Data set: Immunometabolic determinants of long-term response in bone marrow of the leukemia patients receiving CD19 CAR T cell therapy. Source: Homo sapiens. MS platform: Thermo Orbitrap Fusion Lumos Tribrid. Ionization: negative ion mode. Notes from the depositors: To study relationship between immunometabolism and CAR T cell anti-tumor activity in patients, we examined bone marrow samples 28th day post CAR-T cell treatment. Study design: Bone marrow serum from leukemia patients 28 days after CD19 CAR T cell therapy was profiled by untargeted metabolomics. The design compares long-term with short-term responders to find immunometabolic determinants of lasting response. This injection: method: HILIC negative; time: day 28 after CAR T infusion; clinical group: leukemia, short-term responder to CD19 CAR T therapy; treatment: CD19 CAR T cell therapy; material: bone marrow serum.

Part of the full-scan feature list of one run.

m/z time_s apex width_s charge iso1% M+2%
458.0751 482 1.3e5 4 - - -
144.0302 483 7.8e4 10 - - -
305.0231 484 6.8e5 6 1 9 -
387.0264 484 3.7e5 6 1 12 -
358.9462 484 2.5e5 5 - - -
194.9887 484 2.5e5 17 - - -
144.0665 484 1.5e5 4 - - -
236.9528 484 1.4e5 7 - - -
469.0296 484 1.2e5 5 - - -
226.0697 484 1.1e5 4 - - -
334.0499 484 9.1e4 4 - - -
440.9495 485 1.1e5 5 - - -
116.9724 485 1.5e5 6 - - -
212.0540 485 8.8e4 5 - - -
254.9611 486 2.9e5 6 - - -
146.9659 486 2.6e5 6 - - -
314.9282 486 1.7e5 5 1 21 -
336.9100 486 1.1e5 5 1 15 -
358.8919 486 8.3e4 5 - - -
418.9133 486 8.0e4 5 - - -
276.9430 487 1.6e5 5 - - -
336.9643 487 9.4e4 5 - - -
197.9632 487 8.2e4 6 - - -
255.0963 487 1.0e5 5 - - -
175.0612 488 7.4e4 3 - - -
173.0931 488 5.8e5 5 1 8 -
364.0605 488 2.5e5 9 - - -
230.0646 488 1.4e5 10 - - -
446.0637 488 1.1e5 10 - - -
73.0296 489 6.2e5 2 - - -
282.0571 489 3.5e5 8 - - -
314.1336 489 1.4e5 3 - - -
214.0333 489 1.1e5 9 - - -
271.1024 489 1.1e5 5 - - -
176.0096 489 2.8e5 9 - - -
423.0977 489 1.9e5 5 1 15 -
178.0067 489 9.1e4 9 - - -
203.0285 490 6.1e5 7 1 5 -
341.0943 490 4.3e5 5 1 11 -
400.1316 490 3.9e5 4 - - -
287.0103 490 2.6e5 4 - - -
256.0859 490 1.0e5 5 - - -
541.1724 490 8.6e4 3 - - -
317.0502 490 7.9e4 4 - - -
119.0542 490 6.1e5 5 1 14 -
257.0868 490 3.2e5 3 1 8 -
298.1144 490 2.8e5 6 1 11 -
369.9938 490 2.4e5 5 1 18 11
482.1349 490 1.8e5 4 1 16 -
351.9831 490 1.5e5 5 1 22 -
398.1272 490 9.3e4 3 - - -
316.0526 490 9.0e4 5 - - -
196.0283 490 8.6e4 5 - - -
267.1098 491 4.1e5 3 1 12 -
334.0633 491 2.1e5 6 1 11 -
127.0513 491 5.3e5 4 1 6 -
268.0915 491 3.0e5 3 1 11 -
209.0543 492 2.1e5 3 - - -
350.0948 492 8.9e4 3 - - -
332.0964 492 7.9e4 6 - - -
321.0828 492 1.0e5 4 - - -
165.0193 493 5.5e5 6 1 9 -
121.0295 493 2.4e5 54 - - -
311.6660 493 8.9e4 4 - - -
132.0666 494 2.9e5 3 - - -
273.1069 494 1.0e5 4 - - -
214.0697 494 9.5e4 4 - - -
341.1090 495 3.1e5 3 1 13 -
314.9282 495 1.7e5 5 - - -
377.0858 495 1.4e5 3 - - -
336.9099 495 8.6e4 5 - - -
139.0261 495 7.6e4 3 - - -
215.1149 496 9.0e4 3 - - -
162.0772 496 7.5e4 4 - - -
245.0432 497 3.1e5 4 1 7 -
217.0297 497 1.3e5 10 - - -
215.0648 497 1.3e5 4 - - -
156.0278 498 9.3e5 4 1 5 -
208.9346 498 8.1e5 13 - - -
196.9943 498 8.1e5 14 - - -
135.0299 498 7.7e5 16 - - -
154.9474 498 7.6e5 13 - - -
116.9285 498 5.2e5 25 - - -
305.0232 498 4.0e5 15 1 10 -
215.0327 498 4.0e5 12 - - -
210.9314 498 3.3e5 15 - - -
320.0341 498 2.9e5 4 - - -
232.9789 498 2.8e5 11 - - -
174.9542 498 2.5e5 14 - - -
402.0373 498 2.3e5 4 - - -
387.0264 498 2.2e5 14 1 12 -
311.1688 498 2.0e5 39 1 18 -
303.0053 498 1.7e5 3 - - -
325.1844 498 1.6e5 33 - - -
238.0309 498 1.5e5 4 - - -
154.9656 498 1.5e5 4 - - -
252.9786 498 1.5e5 14 - - -
293.1145 498 1.4e5 3 - - -
163.0248 498 1.1e5 13 - - -
235.9536 498 1.0e5 12 - - -
